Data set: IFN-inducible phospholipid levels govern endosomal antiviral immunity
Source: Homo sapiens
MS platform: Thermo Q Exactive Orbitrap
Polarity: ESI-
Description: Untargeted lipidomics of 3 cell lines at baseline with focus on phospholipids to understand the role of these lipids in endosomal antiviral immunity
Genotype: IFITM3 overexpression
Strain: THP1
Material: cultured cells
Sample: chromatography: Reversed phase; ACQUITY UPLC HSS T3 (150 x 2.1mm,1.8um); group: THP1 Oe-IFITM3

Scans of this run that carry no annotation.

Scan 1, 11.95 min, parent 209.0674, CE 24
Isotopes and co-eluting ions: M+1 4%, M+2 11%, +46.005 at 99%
209.067 100
207.013 62
191.056 54
177.859 43
164.894 51
119.962 59
117.946 27
107.925 33
76.969 37
61.987 97

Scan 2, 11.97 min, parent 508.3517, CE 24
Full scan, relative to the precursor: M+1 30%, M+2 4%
347.126 5
313.282 5
246.198 5
110.117 4
92.076 15
61.987 100
59.013 76

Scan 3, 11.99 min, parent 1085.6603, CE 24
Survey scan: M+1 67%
1024.856 40
1024.650 100
1023.654 99
311.170 41
179.056 78
161.045 66
143.036 50
101.023 67
92.074 84
89.023 79

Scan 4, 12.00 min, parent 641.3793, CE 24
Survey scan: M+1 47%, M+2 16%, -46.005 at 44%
596.379 43
595.374 41
505.322 74
464.278 32
463.276 100
260.834 26
143.090 24
92.074 30

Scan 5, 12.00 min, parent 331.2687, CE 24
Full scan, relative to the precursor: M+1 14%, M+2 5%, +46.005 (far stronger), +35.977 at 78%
331.268 100
282.081 25
185.056 24
117.995 23
77.998 20

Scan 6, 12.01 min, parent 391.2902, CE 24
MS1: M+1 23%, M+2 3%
59.013 100

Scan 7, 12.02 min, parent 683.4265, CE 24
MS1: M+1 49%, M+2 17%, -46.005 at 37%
637.419 16
506.324 35
505.323 100
282.983 9
185.051 7
158.975 12
63.961 7

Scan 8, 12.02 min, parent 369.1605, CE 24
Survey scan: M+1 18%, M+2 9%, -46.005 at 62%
367.360 42
311.171 59
194.178 30
92.074 56
61.987 100
61.973 25

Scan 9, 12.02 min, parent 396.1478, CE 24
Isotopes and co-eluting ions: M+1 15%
396.145 11
339.201 10
312.173 23
311.170 100
258.257 11
140.943 9
92.075 27
63.056 7
61.987 35

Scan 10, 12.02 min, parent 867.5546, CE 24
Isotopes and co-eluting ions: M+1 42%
589.646 7
399.012 8
328.231 8
301.219 9
281.249 13
249.907 7
241.012 8
92.074 12
61.987 100

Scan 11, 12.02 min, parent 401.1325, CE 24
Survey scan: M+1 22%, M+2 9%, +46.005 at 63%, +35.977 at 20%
352.848 15
270.036 29
269.035 100
218.810 14
92.077 18
92.072 23
81.011 13
75.973 13
72.081 13
61.987 18

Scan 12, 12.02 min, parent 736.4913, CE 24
685.528 26
303.234 40
301.218 88
279.235 27
277.216 21
255.234 49
253.217 18
227.201 100
168.044 30
61.987 92

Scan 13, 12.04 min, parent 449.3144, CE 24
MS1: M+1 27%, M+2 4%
314.061 58
255.090 59
245.861 48
92.076 92
61.987 100

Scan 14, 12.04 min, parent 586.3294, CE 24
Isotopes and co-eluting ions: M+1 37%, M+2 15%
455.163 5
255.232 5
211.884 4
193.983 5
92.079 5
92.074 15
61.987 100
60.031 4

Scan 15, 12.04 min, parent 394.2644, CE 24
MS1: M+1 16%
360.072 11
326.189 18
325.184 49
311.169 54
116.913 8
61.987 40
60.016 13
59.013 100

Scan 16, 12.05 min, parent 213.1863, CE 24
213.186 100
197.991 15
181.857 9
180.859 21
180.033 13
168.988 16
92.077 10
83.024 9
61.987 37
59.013 12

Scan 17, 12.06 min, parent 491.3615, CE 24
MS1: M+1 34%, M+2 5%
436.362 63
371.367 64
355.236 69
226.038 65
92.076 100

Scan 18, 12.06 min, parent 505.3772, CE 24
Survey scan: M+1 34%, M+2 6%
460.331 3
459.329 9
445.359 8
59.013 100

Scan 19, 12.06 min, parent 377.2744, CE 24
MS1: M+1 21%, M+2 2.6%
336.737 50
92.076 100
92.071 73
61.987 54

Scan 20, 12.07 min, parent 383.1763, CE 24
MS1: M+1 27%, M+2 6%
324.158 17
323.157 31
297.153 49
148.937 13
114.043 12
104.961 12
92.076 26
61.987 20
59.013 100

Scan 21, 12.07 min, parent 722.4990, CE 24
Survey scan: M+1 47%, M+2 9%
526.308 13
255.232 13
227.202 70
182.130 12
97.029 11
92.077 21
92.072 20
83.024 100
63.999 10
61.987 14

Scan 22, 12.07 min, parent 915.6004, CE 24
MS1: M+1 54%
915.592 100
686.403 34
628.899 37
311.295 50
241.012 39
127.000 32
120.835 27
83.023 41

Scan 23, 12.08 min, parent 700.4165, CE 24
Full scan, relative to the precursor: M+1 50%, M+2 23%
506.325 5
282.253 4
281.249 18
223.752 4
138.839 4
135.054 4
92.078 5
92.073 8
61.987 100

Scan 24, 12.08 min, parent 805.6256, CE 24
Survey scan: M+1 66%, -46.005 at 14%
759.616 17
745.565 14
628.527 27
627.526 64
301.217 18
282.254 32
281.249 100
255.234 73
92.075 17
61.987 17

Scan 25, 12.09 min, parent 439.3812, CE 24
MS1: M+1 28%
439.379 24
127.039 9
92.073 8
84.052 8
83.049 100
61.987 9

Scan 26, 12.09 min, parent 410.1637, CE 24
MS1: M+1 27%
378.225 10
374.172 10
326.188 25
325.184 100
126.019 10
96.915 10
92.073 20
61.987 20

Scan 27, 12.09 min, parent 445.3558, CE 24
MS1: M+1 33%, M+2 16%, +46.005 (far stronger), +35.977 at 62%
445.355 100
325.185 33
92.074 48
51.063 20

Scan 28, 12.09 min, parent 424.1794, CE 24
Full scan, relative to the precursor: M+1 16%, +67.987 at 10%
424.175 18
340.205 34
339.201 100
175.854 14
83.049 22
61.987 33
51.963 11

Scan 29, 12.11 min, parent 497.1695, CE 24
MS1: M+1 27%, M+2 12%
497.168 100
417.220 26
398.228 17
372.244 16
257.088 16
237.194 16
171.982 28
124.033 17
92.076 24
61.987 16

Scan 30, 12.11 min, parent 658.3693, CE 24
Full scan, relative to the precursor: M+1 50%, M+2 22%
529.579 8
280.022 6
259.707 7
185.832 6
77.871 7
61.987 100

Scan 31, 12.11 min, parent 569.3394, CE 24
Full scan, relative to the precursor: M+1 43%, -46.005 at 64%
523.335 38
392.237 30
391.238 100
272.952 22
235.002 19
131.074 19
121.028 27
92.073 55
61.987 20

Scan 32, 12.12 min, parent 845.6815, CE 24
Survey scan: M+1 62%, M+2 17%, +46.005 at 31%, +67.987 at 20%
772.633 32
771.644 100
596.454 15
301.217 38
281.250 98
279.235 20
168.043 19
92.075 24
83.024 58
61.987 47

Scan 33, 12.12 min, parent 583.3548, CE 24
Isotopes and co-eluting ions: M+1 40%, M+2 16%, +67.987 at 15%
483.346 29
412.067 26
391.235 100
231.753 22
180.858 25
89.109 21
61.987 24
53.939 19
53.901 19

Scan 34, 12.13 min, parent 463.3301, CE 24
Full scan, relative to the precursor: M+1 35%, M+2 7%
265.076 7
262.718 6
196.065 7
99.000 6
82.888 7
61.987 40
59.013 100

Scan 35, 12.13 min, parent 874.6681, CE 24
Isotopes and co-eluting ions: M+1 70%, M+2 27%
799.669 12
798.657 25
797.662 9
523.753 9
438.757 8
281.248 13
112.984 14
92.077 17
92.072 15
61.987 100

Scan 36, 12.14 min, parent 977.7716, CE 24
895.735 59
386.672 49
370.997 59
328.393 56
287.882 62
151.949 50
111.883 46
92.073 100
88.997 45

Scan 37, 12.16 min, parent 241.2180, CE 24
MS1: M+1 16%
241.218 100
239.203 8
222.152 4
197.155 6
170.997 4
167.019 4
118.855 4
92.073 5
61.987 27
59.012 12

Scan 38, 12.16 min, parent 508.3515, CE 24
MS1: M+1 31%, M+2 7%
194.986 6
113.146 4
70.884 5
61.987 100
59.013 72

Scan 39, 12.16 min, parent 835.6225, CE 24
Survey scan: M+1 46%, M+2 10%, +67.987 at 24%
312.301 29
311.297 71
301.220 9
283.265 9
282.254 17
281.249 35
255.234 25
84.896 8
61.987 100

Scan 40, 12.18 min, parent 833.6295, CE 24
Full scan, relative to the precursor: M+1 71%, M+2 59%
833.630 30
772.654 27
771.635 21
758.604 23
311.296 76
282.252 30
281.250 100
255.233 16
168.043 14
92.075 20

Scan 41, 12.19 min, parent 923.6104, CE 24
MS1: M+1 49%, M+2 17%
356.757 29
163.952 28
92.073 94
89.023 100

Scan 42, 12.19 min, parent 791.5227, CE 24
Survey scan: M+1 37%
732.595 18
730.581 14
654.493 10
282.253 18
281.249 79
279.234 22
255.234 55
254.221 14
253.218 46
61.987 100

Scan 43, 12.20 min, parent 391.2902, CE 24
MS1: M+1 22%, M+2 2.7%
92.075 2
60.016 2
59.013 100

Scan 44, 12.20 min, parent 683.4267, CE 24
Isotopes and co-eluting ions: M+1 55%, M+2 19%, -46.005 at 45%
637.418 27
506.320 25
505.322 100
316.228 11
115.920 21
114.119 13
92.076 13
61.987 12

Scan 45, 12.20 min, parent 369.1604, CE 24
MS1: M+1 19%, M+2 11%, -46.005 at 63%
324.154 44
311.169 100
309.153 42
92.075 57
61.987 97

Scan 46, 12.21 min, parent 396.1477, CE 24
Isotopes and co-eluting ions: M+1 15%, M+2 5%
339.201 17
320.184 10
312.173 21
311.170 100
308.253 9
163.107 10
135.149 9
92.076 19
92.071 9
61.987 38

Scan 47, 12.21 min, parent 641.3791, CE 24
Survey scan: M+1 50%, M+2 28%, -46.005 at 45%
595.375 35
505.321 37
464.280 37
463.276 100
458.992 29
402.280 29
226.062 28
91.040 24

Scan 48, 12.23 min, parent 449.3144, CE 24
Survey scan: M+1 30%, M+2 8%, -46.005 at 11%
416.516 30
325.627 35
219.678 31
160.630 30
92.076 100
83.671 33
77.358 31
67.233 29
61.987 34
51.322 29

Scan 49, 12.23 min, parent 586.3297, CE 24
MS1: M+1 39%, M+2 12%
539.157 7
366.030 8
255.232 11
237.938 7
190.796 8
145.892 7
92.074 23
61.987 100

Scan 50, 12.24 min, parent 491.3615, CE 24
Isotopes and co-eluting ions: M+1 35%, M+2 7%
434.367 45
331.266 43
311.168 35
221.867 42
110.992 33
93.962 30
92.075 100
61.987 60

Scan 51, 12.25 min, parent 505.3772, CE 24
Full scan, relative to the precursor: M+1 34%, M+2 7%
460.328 2
459.329 9
446.359 5
445.354 9
60.016 2
59.013 100

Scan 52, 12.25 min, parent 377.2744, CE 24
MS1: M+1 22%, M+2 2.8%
245.388 39
213.680 34
203.385 32
181.024 35
146.227 34
131.195 37
101.542 32
94.744 42
92.076 100
61.987 41

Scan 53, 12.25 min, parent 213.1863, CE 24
213.186 100
197.992 20
180.859 18
180.033 17
168.989 11
167.872 11
128.034 8
118.103 9
61.987 38
59.012 16

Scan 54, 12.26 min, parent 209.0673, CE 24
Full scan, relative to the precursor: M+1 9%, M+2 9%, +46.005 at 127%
209.067 100
207.140 26
207.012 66
191.057 37
177.859 22
164.896 22
119.962 43
117.946 31
76.969 36
61.987 46

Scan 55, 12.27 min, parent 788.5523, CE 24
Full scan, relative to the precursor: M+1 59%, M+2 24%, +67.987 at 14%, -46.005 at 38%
714.506 33
419.261 25
329.251 23
283.264 41
279.234 93
255.234 22
253.218 100
251.203 81
61.987 36
59.012 24

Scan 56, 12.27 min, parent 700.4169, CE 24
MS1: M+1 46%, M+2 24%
469.528 5
313.236 4
281.250 19
255.234 5
253.219 5
246.834 4
137.831 4
98.924 5
92.072 7
61.987 100

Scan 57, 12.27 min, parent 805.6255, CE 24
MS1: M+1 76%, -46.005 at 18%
760.619 12
759.614 21
744.553 12
628.524 30
627.523 71
416.478 9
282.255 10
281.250 100
255.234 42
61.987 15

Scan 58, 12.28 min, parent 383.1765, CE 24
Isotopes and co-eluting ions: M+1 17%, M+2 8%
325.187 13
323.155 23
297.154 39
120.933 11
89.071 10
77.984 9
61.987 22
59.013 100

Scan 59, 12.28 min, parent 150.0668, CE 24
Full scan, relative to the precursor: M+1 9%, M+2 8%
150.066 41
118.899 36
92.024 63
91.954 20
91.930 36
83.024 56
65.997 75
65.013 100
63.991 24
61.987 44

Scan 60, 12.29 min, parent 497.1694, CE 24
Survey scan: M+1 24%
497.170 100
458.494 18
369.429 17
171.984 22
96.936 12
61.987 16

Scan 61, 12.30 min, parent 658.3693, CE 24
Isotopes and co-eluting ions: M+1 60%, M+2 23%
650.908 8
505.766 6
497.481 8
268.079 8
250.982 6
92.073 16
72.991 6
61.987 100

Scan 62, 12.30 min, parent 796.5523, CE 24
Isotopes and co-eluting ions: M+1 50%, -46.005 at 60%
721.718 29
303.236 34
301.218 56
281.250 42
231.996 29
131.941 25
92.075 75
61.987 100

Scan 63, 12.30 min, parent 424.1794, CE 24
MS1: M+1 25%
377.035 17
340.204 46
339.201 100
325.221 17
163.139 15
135.015 15
133.163 14
83.049 20
61.987 46
55.024 13

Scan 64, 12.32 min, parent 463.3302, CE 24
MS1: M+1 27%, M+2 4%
461.334 8
400.382 8
376.918 8
104.902 7
61.987 44
59.013 100
58.082 6
54.995 6

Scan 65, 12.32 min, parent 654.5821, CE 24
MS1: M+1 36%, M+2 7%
505.320 13
463.274 18
92.076 12
61.987 100

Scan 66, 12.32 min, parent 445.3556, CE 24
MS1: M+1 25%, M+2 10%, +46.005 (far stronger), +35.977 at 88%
445.356 100
432.669 26
250.015 27
92.075 32

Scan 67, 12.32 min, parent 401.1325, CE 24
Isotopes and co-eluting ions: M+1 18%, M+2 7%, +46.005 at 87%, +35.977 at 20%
361.923 18
289.307 20
269.036 100
152.096 15
100.009 17
92.078 31
92.072 38
84.941 13

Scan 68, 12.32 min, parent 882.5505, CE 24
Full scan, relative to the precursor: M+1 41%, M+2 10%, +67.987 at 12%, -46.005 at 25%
852.134 16
330.174 16
127.000 100
92.077 29
92.072 22
72.073 12
61.987 74

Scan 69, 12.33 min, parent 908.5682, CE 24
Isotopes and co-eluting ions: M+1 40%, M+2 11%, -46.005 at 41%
303.237 22
127.000 100
92.077 36
92.071 47

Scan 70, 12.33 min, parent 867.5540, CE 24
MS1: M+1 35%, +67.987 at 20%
820.591 14
652.054 11
582.053 11
309.251 10
305.249 15
281.250 12
279.234 14
112.985 31
95.951 11
61.987 100

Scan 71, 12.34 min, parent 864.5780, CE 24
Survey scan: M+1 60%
864.571 73
819.582 33
790.536 48
327.233 75
301.218 65
283.267 76
281.250 100
255.233 54
241.013 40
83.024 54

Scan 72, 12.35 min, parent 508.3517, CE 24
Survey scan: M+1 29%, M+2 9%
493.047 6
477.159 6
460.326 7
243.109 6
61.987 100
59.049 4
59.013 86

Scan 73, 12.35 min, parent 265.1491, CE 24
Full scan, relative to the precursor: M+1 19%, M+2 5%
265.149 100
241.165 8
180.033 13
129.912 8
112.985 11
106.874 8
91.917 8
88.091 7
83.024 11
61.987 22

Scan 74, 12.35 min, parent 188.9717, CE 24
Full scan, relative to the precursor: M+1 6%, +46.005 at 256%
188.971 20
160.976 100
159.014 23
143.868 55
121.029 58
61.987 41
59.012 30
55.934 8

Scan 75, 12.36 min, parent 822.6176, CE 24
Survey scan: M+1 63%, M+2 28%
628.528 3
463.313 3
301.219 5
281.248 6
277.217 4
267.862 3
92.076 8
61.987 100

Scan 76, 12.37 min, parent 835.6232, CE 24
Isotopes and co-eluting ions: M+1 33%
571.382 8
341.706 10
311.298 10
282.254 19
281.249 25
255.234 21
169.090 9
92.077 18
61.987 100

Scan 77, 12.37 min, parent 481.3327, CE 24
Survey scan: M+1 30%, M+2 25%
419.778 85
110.965 70
92.075 100
61.987 61

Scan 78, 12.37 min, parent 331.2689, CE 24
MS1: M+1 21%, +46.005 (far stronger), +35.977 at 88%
331.270 100
144.274 16
106.627 18
78.164 15
71.579 15
71.461 16
66.835 18
64.783 19
61.987 21
51.363 14

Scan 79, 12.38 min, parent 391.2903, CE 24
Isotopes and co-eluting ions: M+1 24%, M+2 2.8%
331.268 3
92.075 2
59.013 100

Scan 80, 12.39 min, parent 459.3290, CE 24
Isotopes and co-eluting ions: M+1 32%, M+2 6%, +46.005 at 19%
459.328 100
326.930 3
162.884 3
103.858 3
92.076 6
61.987 2
51.037 5

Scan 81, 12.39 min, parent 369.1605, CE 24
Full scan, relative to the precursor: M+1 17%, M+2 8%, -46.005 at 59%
311.170 91
301.141 29
122.145 25
97.022 29
92.077 39
92.072 55
83.049 36
61.987 100

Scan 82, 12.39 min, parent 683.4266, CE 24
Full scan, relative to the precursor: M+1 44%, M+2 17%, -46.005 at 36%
638.422 17
637.414 25
506.323 28
505.323 100
426.965 11
238.742 11
180.851 11
92.078 20
92.072 18
59.012 16

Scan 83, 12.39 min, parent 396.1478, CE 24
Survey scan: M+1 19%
339.203 14
312.173 22
311.170 100
219.823 8
93.901 7
92.076 18
83.049 11
61.987 35

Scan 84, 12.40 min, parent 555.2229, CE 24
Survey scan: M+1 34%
498.164 31
497.170 100
451.101 23
364.242 23
327.704 22

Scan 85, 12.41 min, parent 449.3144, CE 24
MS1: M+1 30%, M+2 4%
447.131 41
446.367 42
92.075 100
61.987 50

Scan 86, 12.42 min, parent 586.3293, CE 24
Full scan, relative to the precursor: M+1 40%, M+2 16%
314.785 7
261.934 9
188.971 8
92.074 15
70.017 7
61.987 100
57.966 5

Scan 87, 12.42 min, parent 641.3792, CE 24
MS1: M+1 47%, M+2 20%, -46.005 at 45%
618.836 40
505.322 100
463.273 97
316.846 35
262.269 39
92.073 51
66.017 27
64.905 27
61.987 30
50.897 35

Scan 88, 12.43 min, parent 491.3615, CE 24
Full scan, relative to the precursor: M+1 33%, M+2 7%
467.503 63
339.203 88
293.043 76
210.221 65
92.077 100
92.072 65
61.987 75

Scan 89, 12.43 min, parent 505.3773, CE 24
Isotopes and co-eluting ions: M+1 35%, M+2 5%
459.329 9
445.354 7
59.013 100

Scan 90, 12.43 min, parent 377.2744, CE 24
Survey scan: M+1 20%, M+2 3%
229.854 44
148.996 41
129.359 38
105.397 48
92.075 100
63.851 43
62.395 39
50.864 34

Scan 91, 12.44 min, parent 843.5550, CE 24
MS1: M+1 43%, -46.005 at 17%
736.134 5
453.223 5
281.248 15
279.234 13
278.221 6
277.219 5
112.984 7
92.073 13
83.024 25
61.987 100

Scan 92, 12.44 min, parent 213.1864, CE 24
213.186 100
197.992 13
180.859 20
180.034 34
179.858 9
168.988 19
167.873 11
92.076 15
61.987 46
59.012 20

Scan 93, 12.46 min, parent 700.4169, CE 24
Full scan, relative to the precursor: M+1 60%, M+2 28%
568.490 5
522.469 5
507.326 6
281.249 20
279.235 6
253.217 5
110.010 4
92.077 11
92.072 9
61.987 100

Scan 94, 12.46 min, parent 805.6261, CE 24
760.624 18
759.616 26
744.547 18
628.523 33
627.522 68
301.219 38
282.253 22
281.250 100
255.234 46
61.987 60

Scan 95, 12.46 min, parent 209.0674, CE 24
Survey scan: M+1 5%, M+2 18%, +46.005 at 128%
209.066 100
207.012 28
191.056 27
164.895 24
163.952 16
119.961 29
92.074 20
89.924 14
76.969 35
61.987 15

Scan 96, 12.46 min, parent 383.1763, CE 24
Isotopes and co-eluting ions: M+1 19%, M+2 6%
378.770 9
338.324 10
325.185 15
323.154 22
297.156 35
296.730 10
202.022 9
92.074 13
61.987 19
59.013 100

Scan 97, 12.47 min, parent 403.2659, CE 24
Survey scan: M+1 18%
403.266 100
357.993 19
269.034 41
92.073 43
61.987 40

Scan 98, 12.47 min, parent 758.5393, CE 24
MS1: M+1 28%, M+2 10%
692.599 35
685.519 35
627.522 53
468.759 35
441.992 27
429.871 30
372.831 33
279.233 100
135.163 33
61.987 47

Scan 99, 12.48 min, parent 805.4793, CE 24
759.620 26
720.499 21
628.522 20
627.523 68
302.222 20
301.218 74
282.254 20
281.250 83
255.234 33
61.987 100

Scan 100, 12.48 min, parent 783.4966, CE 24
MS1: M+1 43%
720.499 21
478.874 9
436.286 18
302.221 24
301.218 100
275.202 12
257.229 14
143.916 9
83.024 17
61.987 64

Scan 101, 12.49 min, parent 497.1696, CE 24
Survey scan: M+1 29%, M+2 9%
497.167 100
223.042 16
171.983 23
165.011 18
135.865 18

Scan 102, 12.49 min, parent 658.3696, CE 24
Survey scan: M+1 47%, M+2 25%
532.579 7
164.761 6
124.255 6
96.820 5
61.987 100

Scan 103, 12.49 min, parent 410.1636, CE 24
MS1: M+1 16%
326.188 20
325.185 100
132.874 9
124.075 10
61.987 20

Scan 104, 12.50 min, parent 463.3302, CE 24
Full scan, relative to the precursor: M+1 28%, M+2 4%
345.197 6
155.183 6
140.902 6
61.987 35
59.013 100

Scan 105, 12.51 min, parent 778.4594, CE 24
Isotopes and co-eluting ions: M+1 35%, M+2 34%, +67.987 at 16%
770.150 19
717.555 22
319.128 19
310.277 21
302.222 23
301.216 94
255.234 56
253.218 67
61.987 100
59.012 19

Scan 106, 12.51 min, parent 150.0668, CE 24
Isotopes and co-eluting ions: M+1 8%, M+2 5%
150.067 58
136.016 46
133.076 26
109.040 30
92.024 54
91.930 31
83.024 47
65.997 63
65.013 100
61.987 28

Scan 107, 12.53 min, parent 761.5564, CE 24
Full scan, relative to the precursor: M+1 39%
702.517 5
301.219 6
255.234 5
253.218 20
241.218 6
239.202 3
227.202 3
92.075 5
61.987 100
59.012 3

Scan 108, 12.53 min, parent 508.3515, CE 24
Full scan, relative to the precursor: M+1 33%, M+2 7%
425.015 6
352.363 6
325.184 7
246.779 5
160.164 6
136.909 6
61.987 100
59.013 77
57.074 4

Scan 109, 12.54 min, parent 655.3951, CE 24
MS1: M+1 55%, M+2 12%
552.388 39
505.323 51
463.276 60
448.049 41
446.085 43
327.677 44
305.301 37
234.911 37
83.049 42
61.987 100

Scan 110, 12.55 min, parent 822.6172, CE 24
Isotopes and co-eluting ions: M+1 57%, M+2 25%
748.534 3
628.524 4
302.221 5
301.219 15
281.248 3
277.216 3
118.052 3
92.073 6
84.054 3
61.987 100

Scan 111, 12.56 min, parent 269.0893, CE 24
267.233 11
92.077 23
92.072 23
59.012 100
58.051 8

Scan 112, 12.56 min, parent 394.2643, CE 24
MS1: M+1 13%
375.297 11
348.275 10
326.190 13
325.186 58
313.171 10
312.172 11
311.169 72
61.987 37
60.016 10
59.013 100

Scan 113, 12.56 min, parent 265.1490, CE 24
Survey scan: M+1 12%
265.149 100
237.975 8
180.034 13
96.959 14
61.987 25

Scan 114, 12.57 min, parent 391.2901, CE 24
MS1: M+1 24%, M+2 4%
92.074 3
61.987 2
60.016 2
59.013 100

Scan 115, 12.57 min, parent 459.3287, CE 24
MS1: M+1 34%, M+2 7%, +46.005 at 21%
459.328 100
366.343 4
315.115 3
254.131 3
145.862 3
126.153 3
92.073 6
51.037 5

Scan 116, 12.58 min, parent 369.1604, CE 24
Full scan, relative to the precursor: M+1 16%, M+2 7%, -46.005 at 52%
367.358 56
319.897 42
311.170 98
201.054 39
92.077 76
92.071 57
61.987 100

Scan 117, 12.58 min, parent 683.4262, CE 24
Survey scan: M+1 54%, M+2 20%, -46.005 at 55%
637.415 15
636.178 11
506.323 40
505.322 100
503.029 11
92.077 17
92.072 11
61.987 18

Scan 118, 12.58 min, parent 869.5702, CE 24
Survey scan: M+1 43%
786.792 6
720.495 7
691.996 6
329.248 9
304.236 7
301.219 19
281.250 7
112.985 7
92.074 10
61.987 100
